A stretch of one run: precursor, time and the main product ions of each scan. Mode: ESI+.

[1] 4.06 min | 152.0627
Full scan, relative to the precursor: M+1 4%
Major (over 40%): m/z 135.035	110.037
Moderate (10 to 40%): m/z 152.059
Minor (up to 10%): m/z 55.029	107.038	82.042	43.030	80.025

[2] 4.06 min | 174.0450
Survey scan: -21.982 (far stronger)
Major (over 40%): m/z 110.038	135.037	87.100
Moderate (10 to 40%): m/z 45.054	86.099	41.040	44.051	55.049	58.903	60.957	65.014	70.066	80.025	82.043	107.041	113.998	130.071	140.958	152.071	153.848	164.045	171.828	40.058	43.904	47.908	52.980	119.063	124.155

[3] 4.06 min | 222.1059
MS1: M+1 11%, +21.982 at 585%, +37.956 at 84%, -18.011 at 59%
Major (over 40%): m/z 98.977
Moderate (10 to 40%): m/z 138.058	126.059	96.044	84.047
Minor (up to 10%): m/z 144.070	98.063	81.036

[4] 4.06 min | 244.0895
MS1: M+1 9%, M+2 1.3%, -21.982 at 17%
Major (over 40%): m/z 98.977	112.052
Moderate (10 to 40%): m/z 226.081	244.090	138.060	82.999	101.016	126.060
Minor (up to 10%): m/z 84.047	85.031	99.094	101.950	111.004	124.044	144.074	170.051	70.068	72.074	74.960	79.053	81.032	97.032	98.067	102.954	103.059	109.037	112.977	118.088

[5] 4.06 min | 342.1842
Major (over 40%): m/z 170.053	301.157
Moderate (10 to 40%): m/z 153.028	188.065	284.123	283.143
Minor (up to 10%): m/z 319.166	56.965	124.046	59.061	86.097	140.040	152.059	72.960	255.151

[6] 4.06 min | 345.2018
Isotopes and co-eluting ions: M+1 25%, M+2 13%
Major (over 40%): m/z 214.100	170.053	304.174	301.157
Moderate (10 to 40%): m/z 173.072	285.178	267.167	153.026	86.097	239.168	168.094	286.161	232.114
Minor (up to 10%): m/z 287.146	154.074	303.184	319.168	188.069	191.088	72.962	111.009	140.042	156.046	322.183

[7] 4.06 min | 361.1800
Major (over 40%): m/z 301.154	170.053	230.082
Moderate (10 to 40%): m/z 98.978	320.136	153.028	319.168	56.966
Minor (up to 10%): m/z 284.125	188.059	283.145	329.132	304.176	86.101	116.005	124.047	285.173

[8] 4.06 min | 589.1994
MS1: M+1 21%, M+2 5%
Major (over 40%): m/z 306.091
Minor (up to 10%): m/z 174.044

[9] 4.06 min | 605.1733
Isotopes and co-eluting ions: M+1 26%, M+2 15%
Major (over 40%): m/z 322.067	306.093
Minor (up to 10%): m/z 174.044

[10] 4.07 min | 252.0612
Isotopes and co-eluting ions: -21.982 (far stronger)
Major (over 40%): m/z 170.055	56.967	124.047	140.042
Moderate (10 to 40%): m/z 108.015	142.060	152.045	188.063	122.031	84.960	81.997	83.977	128.992
Minor (up to 10%): m/z 72.962	97.001	111.016	125.034	67.984	81.003	82.978	86.098	97.993	100.995	126.026	127.010	139.001	155.126	158.058

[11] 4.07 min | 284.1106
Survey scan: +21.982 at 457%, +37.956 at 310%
Major (over 40%): m/z 152.062

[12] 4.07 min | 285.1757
Major (over 40%): m/z 152.061	153.062
Minor (up to 10%): m/z 135.037	136.038

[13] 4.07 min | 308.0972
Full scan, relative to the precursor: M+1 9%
Major (over 40%): m/z 174.042	153.066	176.045	152.059
Moderate (10 to 40%): m/z 175.045
Minor (up to 10%): m/z 76.022	132.107	170.053	187.064	226.028

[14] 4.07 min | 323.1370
Major (over 40%): m/z 240.995	98.978
Moderate (10 to 40%): m/z 86.098	171.035	190.015	191.025	89.118	152.059	174.044	176.007	204.036	210.048	249.758
Minor (up to 10%): m/z 48.035	71.017	84.046	87.106	120.085	124.047	132.113	140.042	153.134	163.053	170.053	175.039	179.063	180.044	187.080

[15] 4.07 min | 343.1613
Major (over 40%): m/z 302.160	60.057	170.055	171.055	152.061
Moderate (10 to 40%): m/z 153.028	320.171	301.152	188.061	43.030	56.967	59.061	86.099	154.031	284.139	285.133
Minor (up to 10%): m/z 98.979	135.032	214.965	268.105	72.963	124.050	140.042	141.047	172.042	172.954	189.072	239.155

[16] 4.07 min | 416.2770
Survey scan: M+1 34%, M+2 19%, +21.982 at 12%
Major (over 40%): m/z 285.178
Moderate (10 to 40%): m/z 267.162	302.162	303.192
Minor (up to 10%): m/z 132.907	152.062	171.059	321.130	330.119	44.052	57.072	111.044	132.105	153.061	154.032	239.183	244.059	306.123

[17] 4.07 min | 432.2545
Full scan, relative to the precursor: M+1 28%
Major (over 40%): m/z 301.154
Moderate (10 to 40%): m/z 319.166	285.173	312.080	331.065
Minor (up to 10%): m/z 132.102	170.051	303.182	337.122	153.028	200.033	239.163	240.003	255.144	271.109	283.143	286.095	289.110	301.027	320.133	346.135	349.143	374.155

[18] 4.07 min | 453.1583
Major (over 40%): m/z 321.109
Moderate (10 to 40%): m/z 301.149	152.061	322.123
Minor (up to 10%): m/z 319.166	417.132	453.160	190.011	208.016	266.116	280.049	337.127

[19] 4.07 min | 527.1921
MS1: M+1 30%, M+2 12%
Major (over 40%): m/z 306.091
Moderate (10 to 40%): m/z 174.044	486.043
Minor (up to 10%): m/z 321.109	396.129	244.087	377.102

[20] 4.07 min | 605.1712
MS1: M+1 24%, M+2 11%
Major (over 40%): m/z 322.070

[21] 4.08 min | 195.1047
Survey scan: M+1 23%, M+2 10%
Major (over 40%): m/z 82.015	85.017	45.034	51.009	95.004	123.004
Moderate (10 to 40%): m/z 49.065	58.070	59.061	67.006	86.101	108.037	117.025	124.069	135.040	138.080	142.079	40.009	42.035	43.059	126.076	132.888	133.081	133.864	136.035	143.045	148.042	148.843

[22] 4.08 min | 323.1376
Major (over 40%): m/z 240.995	98.978
Moderate (10 to 40%): m/z 190.017	191.018	89.116	259.000	132.110	170.052	171.037	176.013	205.042	210.052	264.052
Minor (up to 10%): m/z 47.947	55.013	79.989	86.103	87.055	97.060	126.993	140.041	141.010	152.051	162.064	177.003	178.044	179.064	180.045

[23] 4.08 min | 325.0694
Major (over 40%): m/z 98.978	242.994	40.962	198.987
Moderate (10 to 40%): m/z 89.117	171.030	178.005	180.968	191.028	204.039	205.040	216.993	241.004	83.093	86.098	130.083	173.035	174.020	175.040	178.994	190.013	191.998	193.014	194.039	218.082	219.039	223.026	228.032

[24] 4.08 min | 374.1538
Major (over 40%): m/z 243.055
Minor (up to 10%): m/z 132.102	186.028	195.032	197.041	199.063

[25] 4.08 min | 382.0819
Major (over 40%): m/z 250.034
Moderate (10 to 40%): m/z 190.009
Minor (up to 10%): m/z 324.149	86.098	120.083	208.027	243.046	268.048	341.150

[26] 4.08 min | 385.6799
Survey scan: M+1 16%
Major (over 40%): m/z 320.126
Moderate (10 to 40%): m/z 152.065	214.963	304.008	328.055	62.889	132.089	133.109	180.045	189.992	207.037	216.034	239.923	244.022	248.023	250.032	254.015	264.089	270.049	272.013	286.980	304.165	326.169	329.128	337.089	354.337	355.118	357.138

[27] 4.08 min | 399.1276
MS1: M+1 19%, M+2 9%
Major (over 40%): m/z 286.036
Moderate (10 to 40%): m/z 256.980	268.025	358.066	250.099	304.052	98.978	152.061	155.085	208.033	221.064	270.049	272.094	298.041	313.149	341.134	357.120
Minor (up to 10%): m/z 70.077	132.086	154.924	156.954	179.163	183.160	184.991	196.923	200.957	214.953	229.048

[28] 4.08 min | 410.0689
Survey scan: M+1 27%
Major (over 40%): m/z 328.045
Moderate (10 to 40%): m/z 174.041	214.959	369.109
Minor (up to 10%): m/z 204.039	127.101	346.060	86.097	238.009	399.137

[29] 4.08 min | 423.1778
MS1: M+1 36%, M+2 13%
Major (over 40%): m/z 250.032	140.072
Moderate (10 to 40%): m/z 337.120	328.055	214.961
Minor (up to 10%): m/z 176.071	190.011	204.041	208.023	262.037	382.078

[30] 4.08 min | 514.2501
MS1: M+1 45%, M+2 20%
Major (over 40%): m/z 383.145	454.221	473.219
Moderate (10 to 40%): m/z 250.039	322.121	140.072	164.101	187.981	251.033	472.235
Minor (up to 10%): m/z 70.067	153.064	267.751	321.123	341.119	357.128	364.125	389.429	401.178	433.020	466.566	468.347	473.030	336.259	337.115	339.066	340.130	340.880

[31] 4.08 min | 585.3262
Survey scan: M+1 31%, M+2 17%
Major (over 40%): m/z 454.224
Moderate (10 to 40%): m/z 383.145	526.209	177.098	237.249	278.162	284.112	299.137	306.094	307.066	322.096	413.122	453.146	472.229	473.216	479.194	514.173	514.690	522.707	525.168	525.571	563.953	394.680	395.361	395.870	396.821	399.258	402.316

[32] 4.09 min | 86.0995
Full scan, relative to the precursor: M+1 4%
Major (over 40%): m/z 41.040
Moderate (10 to 40%): m/z 44.052	43.056	42.035
Minor (up to 10%): m/z 86.101

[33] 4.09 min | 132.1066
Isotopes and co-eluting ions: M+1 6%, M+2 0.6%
Major (over 40%): m/z 44.051	43.056
Moderate (10 to 40%): m/z 41.040	86.098
Minor (up to 10%): m/z 42.035

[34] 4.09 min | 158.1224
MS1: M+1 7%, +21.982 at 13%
Major (over 40%): m/z 158.122
Moderate (10 to 40%): m/z 86.101	58.068	98.098	98.976	44.050
Minor (up to 10%): m/z 84.084	112.115	67.056	102.057	57.937	70.069	71.050	72.045	41.039	54.986	82.065	95.057	97.083	117.063	130.070	140.114	42.035	43.059	46.069	53.995	56.054	57.032

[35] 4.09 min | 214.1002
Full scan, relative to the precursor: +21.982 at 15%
Major (over 40%): m/z 86.097	111.008	82.998	168.087
Moderate (10 to 40%): m/z 158.122	56.966	70.066	72.045	94.013	101.009	124.025	126.043	69.069	82.003	97.068	112.069	113.007	114.088	124.902	125.046	127.025	154.041	154.932	184.233	186.118
Minor (up to 10%): m/z 146.148	149.141	150.073

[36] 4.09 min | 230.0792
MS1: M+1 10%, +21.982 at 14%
Major (over 40%): m/z 98.978
Moderate (10 to 40%): m/z 56.965
Minor (up to 10%): m/z 153.023	140.007	54.987	71.953	124.047

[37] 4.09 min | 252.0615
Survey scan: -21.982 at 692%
Major (over 40%): m/z 56.965	124.047	170.054	140.042
Moderate (10 to 40%): m/z 108.018	98.977	152.042	142.057	97.000	155.123
Minor (up to 10%): m/z 72.964	100.993	122.030	188.067	82.000	82.983	83.978	84.960	105.996	128.990	40.970	54.988	55.980	67.983	71.957	97.995	109.000	109.994

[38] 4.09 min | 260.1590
Major (over 40%): m/z 98.977
Moderate (10 to 40%): m/z 85.030
Minor (up to 10%): m/z 86.097

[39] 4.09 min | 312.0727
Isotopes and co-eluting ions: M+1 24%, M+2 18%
Major (over 40%): m/z 170.052	198.981
Moderate (10 to 40%): m/z 98.978	56.966	188.066
Minor (up to 10%): m/z 86.098	140.042	182.982	216.989	230.080	72.964	124.052	152.042	180.974	211.088	252.056	267.048

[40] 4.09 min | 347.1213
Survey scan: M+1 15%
Major (over 40%): m/z 174.044
Moderate (10 to 40%): m/z 306.092	214.961
Minor (up to 10%): m/z 86.098	98.977	287.173	152.065	216.100	270.063	328.053

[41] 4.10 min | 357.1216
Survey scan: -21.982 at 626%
Major (over 40%): m/z 74.073	174.052	256.023	152.063	158.930	170.059	228.055	238.014	244.022	254.017	256.978	257.979	272.048	339.110
Moderate (10 to 40%): m/z 57.043	98.977	115.023	120.083	140.917	145.054	170.934	186.980	196.017	208.035	209.995	214.961	226.016	229.077

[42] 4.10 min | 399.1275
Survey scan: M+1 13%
Major (over 40%): m/z 286.034
Moderate (10 to 40%): m/z 256.978	358.071	268.023	71.086	133.050	154.939	155.086	183.105	244.965	270.049	304.057	357.130
Minor (up to 10%): m/z 97.033	98.978	127.088	154.073	172.118	172.945	184.951	187.113	189.123	204.051	225.999	227.078	228.049	229.045	234.118

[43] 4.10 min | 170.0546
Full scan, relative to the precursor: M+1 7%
Major (over 40%): m/z 56.965	158.118	68.052
Moderate (10 to 40%): m/z 124.090	58.068	70.069	81.002	108.015	111.092	40.970	72.083	79.053	80.055	81.996	83.068	93.044	94.054	96.074	97.053	98.105	100.991	102.058	106.000	109.074	112.114	115.061	122.029	135.060

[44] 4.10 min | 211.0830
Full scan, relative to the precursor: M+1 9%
Major (over 40%): m/z 56.966
Moderate (10 to 40%): m/z 108.012	100.995	124.049	84.962	112.926	122.029	170.057
Minor (up to 10%): m/z 55.977	81.000	82.982	97.992	128.990	140.042	140.924	152.044	154.055	40.972	70.070	71.057	83.979	86.094	94.988	98.964	105.997	109.928	114.944	120.087

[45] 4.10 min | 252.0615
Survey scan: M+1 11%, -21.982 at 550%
Major (over 40%): m/z 56.967	170.054	140.041	124.051
Moderate (10 to 40%): m/z 108.012	128.989	100.995	72.967	83.978
Minor (up to 10%): m/z 111.012	122.030	125.031	152.044	155.127	84.961	96.996	142.062	188.069	81.003	81.996	82.982	95.980	106.000	113.992	126.031	138.097	151.094	158.053

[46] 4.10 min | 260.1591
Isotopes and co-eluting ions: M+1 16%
Major (over 40%): m/z 98.977
Moderate (10 to 40%): m/z 85.032
Minor (up to 10%): m/z 57.037	170.055

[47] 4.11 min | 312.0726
Major (over 40%): m/z 170.052
Moderate (10 to 40%): m/z 198.982	98.974	188.068
Minor (up to 10%): m/z 140.044	56.966	211.084	312.071	124.043	182.985	212.068	225.050	230.078

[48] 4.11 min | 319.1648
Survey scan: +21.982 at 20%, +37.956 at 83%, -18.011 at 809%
Major (over 40%): m/z 98.977	261.142	56.965	86.094	170.054	188.062	198.982	214.961	283.134	301.155
Moderate (10 to 40%): m/z 47.026	85.032	102.040	117.882	120.114	125.092	128.992	132.107	139.013	143.097	154.078	163.907	167.929	176.075	178.040	182.091	187.032	191.059

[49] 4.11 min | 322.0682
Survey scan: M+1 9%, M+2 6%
Major (over 40%): m/z 190.017	322.068
Moderate (10 to 40%): m/z 204.043	305.198	86.098	132.105	286.043
Minor (up to 10%): m/z 56.964	67.977	81.994	98.974	113.065	150.009	160.049	162.988	170.059	172.004	174.043	175.015	186.032	192.893	222.030	236.937	245.073	256.971	262.035	262.238	281.041

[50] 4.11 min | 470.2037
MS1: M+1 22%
Major (over 40%): m/z 470.201
Moderate (10 to 40%): m/z 214.965	328.053	252.054	296.953	346.058	357.117	368.985	410.046	429.154
Minor (up to 10%): m/z 98.978	130.112	152.065	211.158	232.982	256.960	259.752	305.107	306.043	312.061	323.075	337.069	348.124	353.747	368.030	380.122	382.411	385.145

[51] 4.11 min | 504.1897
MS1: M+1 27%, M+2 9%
Major (over 40%): m/z 504.197
Minor (up to 10%): m/z 470.210	252.065	362.037	391.098	413.131	132.105	138.993	152.056	194.817	213.137	225.773	280.977	296.948	328.035	339.097	357.117	369.090	373.091	384.144	403.123	411.133	413.659	421.967	429.136	439.127	444.145	467.082

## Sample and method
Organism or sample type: Homo sapiens
MS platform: ABI Sciex 6600 TripleTOF
Preparation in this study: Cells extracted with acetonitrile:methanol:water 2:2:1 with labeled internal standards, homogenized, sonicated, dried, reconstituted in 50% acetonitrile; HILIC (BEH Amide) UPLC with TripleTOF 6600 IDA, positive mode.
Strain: MCF-7
Material: breast cancer cells
Genotype: YEATS8 knockdown
Sample: sample source: MCF-7 cell
Dataset: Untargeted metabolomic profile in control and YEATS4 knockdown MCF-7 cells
